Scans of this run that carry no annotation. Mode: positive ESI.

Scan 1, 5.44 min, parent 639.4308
# mz|Rel. Int.
89.055|89
133.083|100
144.074|36
166.088|62
177.110|54
188.101|56
210.116|37
232.129|46
254.142|40
639.431|36

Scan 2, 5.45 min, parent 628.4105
# mz|Rel. Int.
89.055|2
133.083|3
177.111|3
199.125|1
221.139|2
617.417|1
617.920|1
625.931|5
626.431|4
628.409|100

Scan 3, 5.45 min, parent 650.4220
# mz|Rel. Int.
89.055|1
133.084|2
177.111|2
617.417|1
639.431|1
647.339|1
647.472|6
647.944|4
648.450|4
650.421|100

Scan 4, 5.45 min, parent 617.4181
# mz|Rel. Int.
89.055|95
133.083|100
144.075|51
166.089|81
177.111|63
188.101|70
210.115|48
232.128|52
254.141|37
617.417|52

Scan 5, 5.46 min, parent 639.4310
# mz|Rel. Int.
89.055|84
133.083|79
144.075|45
166.089|46
177.111|72
210.115|48
232.129|44
636.393|100
636.893|67
639.428|41

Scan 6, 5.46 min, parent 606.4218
# mz|Rel. Int.
89.055|52
133.083|81
155.097|23
177.110|59
199.124|27
221.138|35
595.406|17
603.445|100
603.915|36
604.436|47

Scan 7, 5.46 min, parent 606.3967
# mz|Rel. Int.
89.054|2
133.083|3
177.110|2
221.137|1
595.405|2
595.907|1
603.444|5
603.917|4
604.425|3
606.395|100

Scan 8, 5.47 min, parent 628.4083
# mz|Rel. Int.
89.055|2
133.083|2
144.075|1
177.108|1
221.139|1
595.407|1
617.415|1
625.935|3
626.435|2
628.409|100

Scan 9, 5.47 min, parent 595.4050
# mz|Rel. Int.
89.055|98
133.083|100
144.074|51
166.088|56
177.110|55
188.102|62
210.115|43
232.128|40
254.141|33
377.213|35

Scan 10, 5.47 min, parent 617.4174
# mz|Rel. Int.
89.055|57
133.083|79
144.074|49
166.087|65
177.110|55
188.102|70
540.006|50
614.381|100
614.881|71
615.384|52

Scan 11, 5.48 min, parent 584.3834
# mz|Rel. Int.
89.055|2
133.083|3
177.111|2
199.124|1
221.138|1
573.390|1
573.892|1
581.903|3
582.405|2
584.382|100

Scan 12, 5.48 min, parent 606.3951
# mz|Rel. Int.
89.054|2
133.083|2
177.110|2
221.136|1
595.402|1
595.906|1
603.442|2
603.917|3
604.420|3
606.396|100

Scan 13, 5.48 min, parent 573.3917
# mz|Rel. Int.
89.055|100
133.083|96
144.074|49
166.088|66
177.110|56
188.102|60
210.115|44
232.129|57
254.141|45
573.390|29

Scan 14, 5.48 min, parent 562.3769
# mz|Rel. Int.
89.055|4
133.083|5
155.097|2
177.110|4
199.124|2
221.137|2
559.419|6
559.891|1
560.417|2
562.370|100

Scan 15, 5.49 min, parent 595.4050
# mz|Rel. Int.
89.055|76
133.082|88
166.089|53
177.112|51
188.100|52
210.116|44
232.129|48
592.367|100
592.870|62
593.370|48

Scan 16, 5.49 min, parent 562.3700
# mz|Rel. Int.
89.055|2
133.083|3
177.111|2
221.138|1
551.378|1
551.880|1
559.418|1
559.891|2
560.395|2
562.369|100

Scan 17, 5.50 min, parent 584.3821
# mz|Rel. Int.
89.054|1
133.084|1
166.090|1
177.111|1
188.102|1
573.393|1
573.891|1
581.901|2
582.408|1
584.383|100

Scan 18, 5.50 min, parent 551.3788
# mz|Rel. Int.
89.055|100
133.083|85
144.074|45
166.088|71
177.110|56
188.102|74
210.115|50
232.129|41
254.141|36
377.214|32

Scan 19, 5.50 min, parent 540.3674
# mz|Rel. Int.
89.055|95
124.075|17
133.083|100
155.098|34
177.111|86
199.124|28
221.138|37
529.364|20
529.866|17
537.879|18

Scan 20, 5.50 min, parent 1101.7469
# mz|Rel. Int.
1097.795|2
1098.809|1
1101.747|100

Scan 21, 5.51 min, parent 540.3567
# mz|Rel. Int.
89.054|2
133.083|3
155.097|1
177.111|2
199.124|1
221.138|1
529.366|1
537.880|1
538.380|1
540.357|100

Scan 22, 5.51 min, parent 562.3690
# mz|Rel. Int.
89.054|2
133.082|1
166.086|1
177.110|1
188.103|1
529.372|1
551.376|1
559.896|2
560.397|2
562.369|100

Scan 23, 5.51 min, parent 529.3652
# mz|Rel. Int.
85.097|32
89.055|100
133.083|88
144.073|86
166.089|72
177.109|41
188.102|48
210.115|47
232.128|41
526.379|67

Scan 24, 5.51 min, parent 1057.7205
# mz|Rel. Int.
1053.768|2
1054.767|1
1057.721|100

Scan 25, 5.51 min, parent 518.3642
# mz|Rel. Int.
89.055|79
124.076|20
133.083|100
155.097|30
177.110|86
199.124|20
221.138|41
395.226|20
515.389|26
516.386|19

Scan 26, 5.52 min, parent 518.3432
# mz|Rel. Int.
89.054|2
133.083|2
155.098|1
177.110|2
188.100|1
199.122|1
507.351|1
507.853|1
516.359|1
518.343|100

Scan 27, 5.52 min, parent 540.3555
# mz|Rel. Int.
89.055|1
133.083|1
144.074|1
166.088|1
177.109|1
417.237|1
529.364|1
529.863|1
537.879|1
540.357|100

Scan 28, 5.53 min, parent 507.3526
# mz|Rel. Int.
89.055|100
133.083|97
144.074|45
166.089|80
177.112|71
188.103|65
210.115|66
221.138|33
232.129|37
377.210|28

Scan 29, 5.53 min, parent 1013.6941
# mz|Rel. Int.
1009.739|2
1010.745|1
1013.695|100

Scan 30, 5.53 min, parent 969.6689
# mz|Rel. Int.
965.716|2
966.719|1
969.668|100

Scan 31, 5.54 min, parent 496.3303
# mz|Rel. Int.
85.096|1
89.054|2
133.083|2
155.098|1
166.088|1
177.110|1
221.138|1
373.213|1
485.340|1
496.330|100

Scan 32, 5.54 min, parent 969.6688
# mz|Rel. Int.
965.717|2
966.723|1
969.668|100

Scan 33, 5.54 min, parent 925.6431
# mz|Rel. Int.
921.689|2
925.643|100

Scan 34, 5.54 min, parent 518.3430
# mz|Rel. Int.
89.054|1
133.083|1
177.110|1
221.135|1
232.126|2
507.856|1
515.372|2
515.867|1
516.368|1
518.342|100

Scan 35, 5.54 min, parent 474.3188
# mz|Rel. Int.
89.055|4
102.062|1
124.077|1
133.082|3
155.097|1
177.112|2
199.125|2
363.173|2
463.328|1
474.317|100

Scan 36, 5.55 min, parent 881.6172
# mz|Rel. Int.
877.666|1
881.617|100

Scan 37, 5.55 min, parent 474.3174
# mz|Rel. Int.
89.055|2
133.084|1
144.076|1
177.109|1
307.110|1
363.170|1
419.229|1
455.375|1
471.353|1
474.317|100

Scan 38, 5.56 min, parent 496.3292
# mz|Rel. Int.
89.056|3
133.083|3
177.113|2
188.103|1
373.216|2
381.278|4
413.285|1
493.345|1
494.330|2
496.329|100

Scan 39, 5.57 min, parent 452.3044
# mz|Rel. Int.
89.057|4
144.073|1
177.108|3
196.964|1
208.131|1
227.180|1
435.326|2
449.326|1
450.335|3
452.304|100

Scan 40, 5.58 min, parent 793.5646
# mz|Rel. Int.
789.599|1
793.564|100

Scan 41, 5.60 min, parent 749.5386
# mz|Rel. Int.
745.983|1
749.538|100

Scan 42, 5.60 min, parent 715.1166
# mz|Rel. Int.
89.054|3
133.083|5
144.074|3
166.088|3
177.111|4
232.128|2
713.127|7
713.462|11
713.513|2
715.113|100

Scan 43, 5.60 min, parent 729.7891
# mz|Rel. Int.
89.055|11
133.083|27
177.109|17
221.135|5
265.159|4
503.309|5
727.557|25
727.801|6
728.139|13
729.789|100

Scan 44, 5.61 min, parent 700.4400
# mz|Rel. Int.
89.055|6
133.083|6
177.111|5
188.103|2
210.115|3
337.103|3
683.526|4
698.456|5
698.782|6
700.437|100

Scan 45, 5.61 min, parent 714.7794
# mz|Rel. Int.
133.083|3
144.076|3
166.087|4
177.108|3
188.101|4
700.104|3
700.430|3
711.534|3
713.132|9
714.779|100

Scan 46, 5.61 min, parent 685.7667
# mz|Rel. Int.
89.055|5
133.083|12
177.110|6
188.103|2
265.164|2
313.307|2
683.534|7
683.774|7
684.108|7
685.762|100

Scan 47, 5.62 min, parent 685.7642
# mz|Rel. Int.
89.054|4
133.083|5
166.088|2
177.111|4
188.101|2
678.434|2
683.531|5
683.776|9
684.109|9
685.763|100

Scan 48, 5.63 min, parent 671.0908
# mz|Rel. Int.
89.054|2
133.082|4
144.074|2
177.111|3
188.103|2
210.116|1
663.419|1
669.099|6
669.437|5
671.086|100

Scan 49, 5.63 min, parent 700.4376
# mz|Rel. Int.
89.056|3
133.081|8
177.109|5
337.109|5
670.757|3
683.525|2
684.535|3
698.454|7
698.787|8
700.438|100

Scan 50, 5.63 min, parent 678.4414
# mz|Rel. Int.
89.055|33
133.082|48
177.110|27
188.101|31
221.136|28
337.105|41
365.137|100
656.411|35
676.074|28
676.409|37

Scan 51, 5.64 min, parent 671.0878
# mz|Rel. Int.
89.054|3
133.083|4
144.075|2
177.111|3
188.103|3
210.116|2
663.757|2
669.101|9
669.437|8
671.087|100

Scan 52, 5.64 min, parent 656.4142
# mz|Rel. Int.
89.055|2
133.083|3
166.089|2
177.110|3
188.101|2
210.117|2
232.129|2
654.426|4
654.761|3
656.412|100

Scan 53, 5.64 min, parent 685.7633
# mz|Rel. Int.
89.055|4
133.082|4
144.074|4
177.109|5
254.143|3
627.066|4
668.060|3
683.783|7
684.108|7
685.762|100

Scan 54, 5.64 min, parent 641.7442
# mz|Rel. Int.
89.055|4
133.082|6
166.087|2
177.110|5
210.115|3
221.137|3
639.508|3
639.749|4
640.084|3
641.736|100

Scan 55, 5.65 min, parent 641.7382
# mz|Rel. Int.
89.054|3
133.083|4
166.088|2
177.109|2
188.101|3
210.115|2
634.074|2
639.750|6
640.087|6
641.737|100

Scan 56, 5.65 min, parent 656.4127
# mz|Rel. Int.
89.054|3
133.083|3
144.075|2
166.086|2
177.111|2
221.135|2
648.754|2
654.429|6
654.761|7
656.413|100

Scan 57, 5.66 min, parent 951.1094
# mz|Rel. Int.
89.056|1
133.083|2
177.113|1
341.340|1
917.602|2
918.608|1
948.125|7
948.628|7
949.126|5
951.108|100

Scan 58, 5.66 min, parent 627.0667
# mz|Rel. Int.
89.054|5
133.084|6
166.089|2
177.110|4
188.103|4
210.115|2
624.032|4
625.073|3
625.411|3
627.061|100

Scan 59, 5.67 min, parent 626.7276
# mz|Rel. Int.
89.055|3
133.082|4
166.088|3
177.112|3
188.103|2
210.115|2
623.031|5
624.034|3
625.074|5
626.726|100

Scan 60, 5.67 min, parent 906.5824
# mz|Rel. Int.
89.055|1
133.082|2
166.087|1
177.110|1
210.115|1
221.137|1
904.104|5
904.603|7
906.580|100

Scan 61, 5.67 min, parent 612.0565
# mz|Rel. Int.
89.055|5
133.083|5
144.076|2
166.090|3
177.110|4
188.101|2
210.116|2
232.127|2
610.399|2
612.052|100

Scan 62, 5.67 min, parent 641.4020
# mz|Rel. Int.
89.055|3
133.082|5
144.075|3
166.090|3
188.103|3
221.137|4
279.818|2
619.395|4
639.750|4
641.402|100

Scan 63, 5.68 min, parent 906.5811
# mz|Rel. Int.
89.055|1
133.082|2
177.110|1
188.102|1
873.579|2
874.072|2
874.571|1
904.099|7
904.603|7
906.580|100

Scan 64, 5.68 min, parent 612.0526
# mz|Rel. Int.
89.055|4
133.083|4
144.075|2
177.111|5
188.101|4
221.139|2
232.129|2
254.141|2
610.398|3
612.051|100

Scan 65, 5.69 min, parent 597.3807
# mz|Rel. Int.
89.054|5
133.083|7
166.087|2
177.111|4
188.102|3
221.137|2
232.130|2
254.141|2
590.380|2
597.375|100

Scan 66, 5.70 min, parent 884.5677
# mz|Rel. Int.
89.054|1
133.083|2
166.089|1
177.111|1
851.568|2
852.064|2
852.570|1
882.091|7
882.594|7
884.567|100

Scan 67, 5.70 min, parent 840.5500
# mz|Rel. Int.
89.055|2
133.083|4
177.111|4
199.123|1
221.138|2
243.150|1
265.164|2
838.063|7
838.567|7
840.542|100

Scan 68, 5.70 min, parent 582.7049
# mz|Rel. Int.
89.055|5
124.078|3
133.083|6
144.075|2
166.088|5
177.111|5
188.102|4
210.114|3
581.049|2
582.701|100

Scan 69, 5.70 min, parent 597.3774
# mz|Rel. Int.
89.055|5
133.083|6
144.073|3
166.089|2
177.111|4
188.101|2
210.114|3
254.141|2
590.049|2
597.376|100

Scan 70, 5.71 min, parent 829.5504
# mz|Rel. Int.
89.055|56
133.083|93
166.088|42
177.110|68
188.102|32
221.137|40
826.515|50
827.020|45
827.516|36
829.548|100

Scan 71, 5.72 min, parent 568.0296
# mz|Rel. Int.
89.055|7
133.083|7
144.075|3
166.086|6
177.109|4
188.101|3
210.116|3
221.138|3
565.404|4
568.025|100

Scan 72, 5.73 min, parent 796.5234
# mz|Rel. Int.
89.055|3
117.088|1
133.083|4
177.111|3
221.138|2
243.150|1
265.164|1
794.038|6
794.540|6
796.516|100

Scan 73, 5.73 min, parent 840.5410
# mz|Rel. Int.
89.055|2
133.082|3
177.111|2
210.115|1
807.538|3
808.040|4
808.537|2
838.063|6
838.565|6
840.540|100

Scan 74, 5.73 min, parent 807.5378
# mz|Rel. Int.
89.055|54
133.083|100
166.088|40
177.110|69
188.102|35
221.137|28
232.128|29
804.502|47
805.003|46
807.537|76

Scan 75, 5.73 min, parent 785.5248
# mz|Rel. Int.
89.055|84
133.083|99
166.088|43
177.110|75
188.102|42
210.116|40
221.136|36
232.128|45
254.142|39
785.525|100

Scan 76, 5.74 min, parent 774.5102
# mz|Rel. Int.
89.055|3
133.083|5
177.111|4
199.125|1
221.138|3
243.151|1
265.164|1
772.025|6
772.526|6
774.503|100

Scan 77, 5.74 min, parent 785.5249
# mz|Rel. Int.
89.055|65
133.083|100
166.088|40
177.110|74
188.103|41
210.114|34
232.128|31
782.489|41
782.989|31
785.525|65

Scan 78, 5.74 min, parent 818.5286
# mz|Rel. Int.
89.055|2
133.082|4
177.109|3
188.103|2
785.522|5
786.029|5
786.531|3
816.050|7
816.552|8
818.528|100

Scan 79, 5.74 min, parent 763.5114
# mz|Rel. Int.
89.055|76
133.083|100
144.074|41
166.087|37
177.110|74
188.102|44
210.115|33
232.129|37
254.142|41
763.510|64

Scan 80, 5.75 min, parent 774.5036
# mz|Rel. Int.
89.055|2
133.083|3
177.110|3
221.138|2
741.498|2
742.000|2
742.501|1
772.025|8
772.527|7
774.502|100

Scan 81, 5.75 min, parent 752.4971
# mz|Rel. Int.
89.055|3
133.083|5
177.110|5
199.124|2
221.137|3
243.151|2
265.166|1
750.011|6
750.512|5
752.489|100

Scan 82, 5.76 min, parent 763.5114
# mz|Rel. Int.
89.055|52
133.083|100
166.089|36
177.110|69
188.102|32
210.115|31
232.128|36
760.477|41
760.978|30
763.512|71

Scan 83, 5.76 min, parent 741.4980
# mz|Rel. Int.
89.055|70
133.083|100
144.073|36
166.089|55
177.111|71
188.101|46
210.115|42
232.129|38
254.142|41
741.499|73

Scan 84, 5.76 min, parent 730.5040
# mz|Rel. Int.
89.055|63
133.083|100
155.097|26
177.110|87
199.125|28
221.138|46
243.151|30
265.164|26
727.998|42
728.501|40

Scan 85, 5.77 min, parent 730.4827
# mz|Rel. Int.
89.055|3
133.083|6
177.111|5
199.124|2
221.137|4
243.151|3
265.164|2
727.998|7
728.500|6
730.476|100

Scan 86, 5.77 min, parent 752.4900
# mz|Rel. Int.
89.055|2
133.082|3
166.088|1
177.109|3
221.137|2
719.486|1
719.984|2
750.012|6
750.514|5
752.489|100

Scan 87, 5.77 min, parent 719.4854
# mz|Rel. Int.
89.055|81
133.083|100
144.075|39
166.088|54
177.110|72
188.103|58
210.116|51
232.129|57
254.142|38
719.486|72

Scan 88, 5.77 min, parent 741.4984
# mz|Rel. Int.
89.055|85
133.083|100
166.089|46
177.110|87
188.102|45
210.115|41
232.128|40
254.141|44
738.464|53
741.499|74

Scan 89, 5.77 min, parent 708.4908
# mz|Rel. Int.
89.055|64
133.083|100
155.097|27
177.111|80
199.125|33
221.137|44
243.151|24
265.164|22
705.985|47
706.488|33

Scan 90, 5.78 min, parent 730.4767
# mz|Rel. Int.
89.055|2
133.083|3
177.110|3
188.104|1
697.470|2
697.973|3
698.479|1
727.997|6
728.501|5
730.477|100

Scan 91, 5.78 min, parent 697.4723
# mz|Rel. Int.
89.055|76
133.083|100
144.075|36
166.088|52
177.111|61
188.102|64
210.115|43
232.129|46
254.143|37
697.471|72

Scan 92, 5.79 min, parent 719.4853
# mz|Rel. Int.
89.055|82
133.083|100
166.089|42
177.110|77
210.115|43
232.129|36
254.143|35
716.445|32
716.949|37
719.487|59

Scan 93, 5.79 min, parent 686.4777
# mz|Rel. Int.
89.055|63
133.083|100
155.097|18
177.110|90
199.124|35
221.138|48
243.150|25
265.166|25
683.972|43
684.474|34

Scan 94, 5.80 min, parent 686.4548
# mz|Rel. Int.
89.055|4
133.083|6
177.111|6
199.124|3
221.138|4
243.152|2
265.164|2
683.972|6
684.475|5
686.451|100

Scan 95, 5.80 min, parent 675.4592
# mz|Rel. Int.
89.055|72
133.083|100
144.074|40
166.088|43
177.111|59
188.102|50
210.116|42
232.129|41
254.143|34
675.458|46

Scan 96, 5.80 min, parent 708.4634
# mz|Rel. Int.
89.055|2
133.083|4
166.088|1
177.110|3
221.137|2
675.460|2
675.962|2
705.987|5
706.487|3
708.464|100

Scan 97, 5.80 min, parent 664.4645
# mz|Rel. Int.
89.055|77
133.083|100
155.097|31
177.110|92
199.124|36
221.138|53
243.151|23
265.164|21
661.961|28
662.463|25

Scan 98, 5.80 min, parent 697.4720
# mz|Rel. Int.
89.055|69
133.082|100
144.075|34
166.088|37
177.110|71
221.138|35
232.130|34
254.142|35
694.435|52
697.471|45

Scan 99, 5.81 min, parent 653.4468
# mz|Rel. Int.
89.055|89
133.083|100
144.074|43
166.088|49
177.110|67
188.102|55
210.115|57
232.128|41
254.142|41
653.446|57

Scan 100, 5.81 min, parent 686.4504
# mz|Rel. Int.
89.055|3
133.083|3
166.088|2
177.111|4
221.138|2
653.442|3
653.947|2
683.974|5
684.473|5
686.450|100

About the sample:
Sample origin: Homo sapiens
MS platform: maXis
Study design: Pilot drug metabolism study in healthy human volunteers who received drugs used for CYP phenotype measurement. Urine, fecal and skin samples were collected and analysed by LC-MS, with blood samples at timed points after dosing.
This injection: material: skin; clinical group: healthy
Title: DrugMetabolism
Accession: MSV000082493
